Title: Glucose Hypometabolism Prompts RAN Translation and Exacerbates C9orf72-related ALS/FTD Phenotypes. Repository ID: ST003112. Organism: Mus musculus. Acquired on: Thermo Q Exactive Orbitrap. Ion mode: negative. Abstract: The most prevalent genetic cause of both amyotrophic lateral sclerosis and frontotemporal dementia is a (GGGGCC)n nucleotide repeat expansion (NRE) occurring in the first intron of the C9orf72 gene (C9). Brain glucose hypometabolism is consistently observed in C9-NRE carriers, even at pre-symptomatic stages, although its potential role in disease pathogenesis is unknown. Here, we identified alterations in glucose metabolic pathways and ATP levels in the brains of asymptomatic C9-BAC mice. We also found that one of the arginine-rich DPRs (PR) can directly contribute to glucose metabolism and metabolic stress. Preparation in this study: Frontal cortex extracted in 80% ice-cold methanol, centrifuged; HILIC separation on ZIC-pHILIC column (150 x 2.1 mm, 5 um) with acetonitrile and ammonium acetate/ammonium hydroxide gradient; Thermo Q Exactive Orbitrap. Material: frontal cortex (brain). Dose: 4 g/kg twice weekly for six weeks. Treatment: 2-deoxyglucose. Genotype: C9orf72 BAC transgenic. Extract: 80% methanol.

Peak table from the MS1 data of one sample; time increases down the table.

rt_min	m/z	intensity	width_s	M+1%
11.51	137.986	5.0e4	15	-
11.53	131.823	1.4e5	12	-
11.53	132.239	1.2e5	8	-
11.53	306.047	8.7e4	8	-
11.53	210.033	8.2e4	23	-
11.53	230.067	5.8e4	15	-
11.53	636.199	5.4e4	7	-
11.53	126.056	4.1e4	19	-
11.53	215.993	2.7e4	5	-
11.53	503.161	2.6e4	8	-
11.53	318.989	2.4e4	8	-
11.55	302.099	3.0e5	18	-
11.55	766.107	2.0e5	15	-
11.55	154.012	1.9e5	9	-
11.55	390.070	1.6e5	12	-
11.55	372.980	1.2e5	9	-
11.55	283.029	1.2e5	13	-
11.55	295.002	1.0e5	8	-
11.55	417.043	9.6e4	9	-
11.55	191.056	8.0e4	31	-
11.55	267.072	7.9e4	12	-
11.55	158.046	6.8e4	13	-
11.55	304.060	6.3e4	32	-
11.55	275.088	5.9e4	9	-
11.55	185.056	5.2e4	8	-
11.55	222.062	3.4e4	12	-
11.55	347.059	3.1e4	8	-
11.57	71.014	2.4e5	12	-
11.57	265.067	1.8e5	9	-
11.57	221.024	1.2e5	40	-
11.57	310.963	1.2e5	8	-
11.57	333.004	1.1e5	8	-
11.57	320.079	1.1e5	5	-
11.57	285.979	1.1e5	8	-
11.57	344.968	8.8e4	8	-
11.57	421.023	8.8e4	8	-
11.57	303.023	8.5e4	8	-
11.57	141.030	8.3e4	30	-
11.57	171.139	7.5e4	23	-
11.57	343.127	5.7e4	6	-
11.57	326.906	3.9e4	10	-
11.57	117.008	3.1e4	8	-
11.57	399.978	2.8e4	6	-
11.59	266.004	3.4e5	9	-
11.59	346.984	2.6e5	11	-
11.59	142.998	2.1e5	7	-
11.59	165.040	1.9e5	26	-
11.59	386.097	1.5e5	7	-
11.59	314.994	1.2e5	8	-
11.59	269.088	1.2e5	12	-
11.59	369.025	1.1e5	8	-
11.59	229.083	1.1e5	11	-
11.59	159.030	1.1e5	13	-
11.59	377.011	9.5e4	6	-
11.59	321.999	8.9e4	7	-
11.59	440.051	8.7e4	9	-
11.59	230.007	7.9e4	6	-
11.59	229.998	7.8e4	8	-
11.59	242.043	7.5e4	11	-
11.59	380.989	6.6e4	8	-
11.59	112.015	4.8e4	6	-
11.59	268.936	3.1e4	8	-
11.59	115.023	3.0e4	9	-
11.59	369.069	2.8e4	12	-
11.59	452.133	2.5e4	8	-
11.61	418.069	2.6e5	9	-
11.61	190.951	2.4e5	7	-
11.61	122.025	2.0e5	17	-
11.61	342.911	1.7e5	7	-
11.61	112.004	1.1e5	47	-
11.61	156.066	8.4e4	44	-
11.61	132.048	7.8e4	9	-
11.61	163.025	7.3e4	19	-
11.61	190.959	6.8e4	7	-
11.61	460.025	4.8e4	7	-
11.61	267.939	4.4e4	8	-
11.61	247.970	4.2e4	10	-
11.63	379.068	3.0e5	13	19
11.63	395.063	2.5e5	11	-
11.63	366.108	1.7e5	11	-
11.63	125.024	1.6e5	20	-
11.63	239.177	1.3e5	8	-
11.63	189.962	1.1e5	6	-
11.63	192.988	1.0e5	10	-
11.63	396.082	9.8e4	10	-
11.63	580.121	9.8e4	7	-
11.63	300.996	8.5e4	8	-
11.63	312.093	7.5e4	14	-
11.63	131.071	6.3e4	18	-
11.63	137.003	5.7e4	18	-
11.63	321.022	5.1e4	6	-
11.63	325.060	4.3e4	14	-
11.63	555.155	4.1e4	7	-
11.63	372.970	3.2e4	16	-
11.65	278.034	1.6e5	24	-
11.65	251.052	1.4e5	22	-
11.65	203.067	1.1e5	13	-
11.65	378.072	1.1e5	11	-
11.65	239.017	9.8e4	12	-
11.65	361.007	9.3e4	13	-
11.65	285.072	8.9e4	10	-
11.65	193.023	7.5e4	26	-
11.65	232.082	7.3e4	7	-
11.65	394.067	6.7e4	9	-
11.65	139.007	5.1e4	8	-
11.65	463.049	5.1e4	8	-
11.65	360.015	5.0e4	7	-
11.65	152.996	4.3e4	6	-
11.65	115.015	4.2e4	27	-
11.67	295.031	1.8e5	8	-
11.67	247.049	1.6e5	14	-
11.67	259.056	1.1e5	11	-
11.67	305.995	9.4e4	10	-
11.67	188.046	8.8e4	8	-
11.67	415.005	5.5e4	6	-
11.67	278.088	5.0e4	14	-
11.67	230.022	4.4e4	11	-
11.67	372.060	4.1e4	11	-
11.67	116.983	3.7e4	28	-
11.67	218.030	3.6e4	13	-
11.67	128.072	3.2e4	11	-
11.69	252.004	3.0e5	8	-
11.69	147.946	5.0e4	21	-
11.69	187.072	3.1e4	7	-
11.71	170.046	3.2e5	11	-
11.71	172.958	1.8e5	25	-
11.71	380.083	1.3e5	11	-
11.71	217.082	6.6e4	7	-
11.71	154.051	4.7e4	21	-
11.71	254.078	4.1e4	6	-
11.71	86.025	4.0e4	19	-
11.71	103.059	2.9e4	16	-
11.71	130.999	2.7e4	11	-
11.73	144.066	3.0e5	11	-
11.73	243.062	2.3e5	12	-
11.73	273.049	1.7e5	10	-
11.73	151.061	7.0e4	21	-
11.73	287.064	6.1e4	10	-
11.73	103.003	5.4e4	24	-
11.73	308.098	5.3e4	13	-
11.73	468.128	3.6e4	7	-
11.73	112.012	3.4e4	7	-
11.73	294.993	3.1e4	24	-
11.73	88.012	2.9e4	13	-
11.73	239.140	2.9e4	11	-
11.73	123.045	2.9e4	15	-
11.73	125.047	2.7e4	15	-
11.73	172.061	2.6e4	10	-
11.75	217.989	1.8e5	13	-
11.75	444.032	1.6e5	8	-
11.75	422.050	1.1e5	9	-
11.75	219.978	9.7e4	9	-
11.75	447.095	9.3e4	11	-
11.75	123.009	9.2e4	24	-
11.75	189.053	7.1e4	8	-
11.75	340.997	6.7e4	8	-
11.75	563.068	6.1e4	6	-
11.75	175.988	6.0e4	10	-
11.75	704.087	5.8e4	6	-
11.75	585.050	5.1e4	5	-
11.75	171.102	5.0e4	17	-
11.75	166.051	4.6e4	21	-
11.75	377.119	4.0e4	5	-
11.75	133.052	3.8e4	12	-
11.75	131.046	3.8e4	24	-
11.75	132.982	3.3e4	15	-
11.75	257.176	3.2e4	21	-
11.75	182.045	3.2e4	15	-
11.75	150.019	3.0e4	19	-
11.77	145.050	3.0e5	17	-
11.77	142.016	2.6e5	12	-
11.77	122.025	2.0e5	29	-
11.77	141.009	1.3e5	11	-
11.77	260.088	1.0e5	11	-
11.77	237.988	9.1e4	11	-
11.77	125.900	7.8e4	17	-
11.77	123.056	6.9e4	27	-
11.77	185.082	5.0e4	22	-
11.77	154.087	4.9e4	19	-
11.77	119.025	3.8e4	24	-
11.77	295.966	3.5e4	10	-
11.77	149.024	3.5e4	17	-
11.77	139.051	3.4e4	19	-
11.77	845.105	3.4e4	5	-
11.77	391.021	3.0e4	30	-
11.77	416.143	2.6e4	5	-
11.77	388.067	2.3e4	10	-
11.79	275.125	2.6e5	9	16
11.79	266.088	1.2e5	11	-
11.79	170.997	1.2e5	25	-
11.79	140.055	1.2e5	12	-
11.79	337.077	9.2e4	10	-
11.79	353.072	5.6e4	7	-
11.79	558.132	5.3e4	6	-
11.79	441.068	4.9e4	9	-
11.79	128.040	3.2e4	5	-
11.79	170.082	2.4e4	6	-
11.81	258.038	2.9e5	10	-
11.81	560.079	8.5e4	10	-
11.81	392.013	5.8e4	9	-
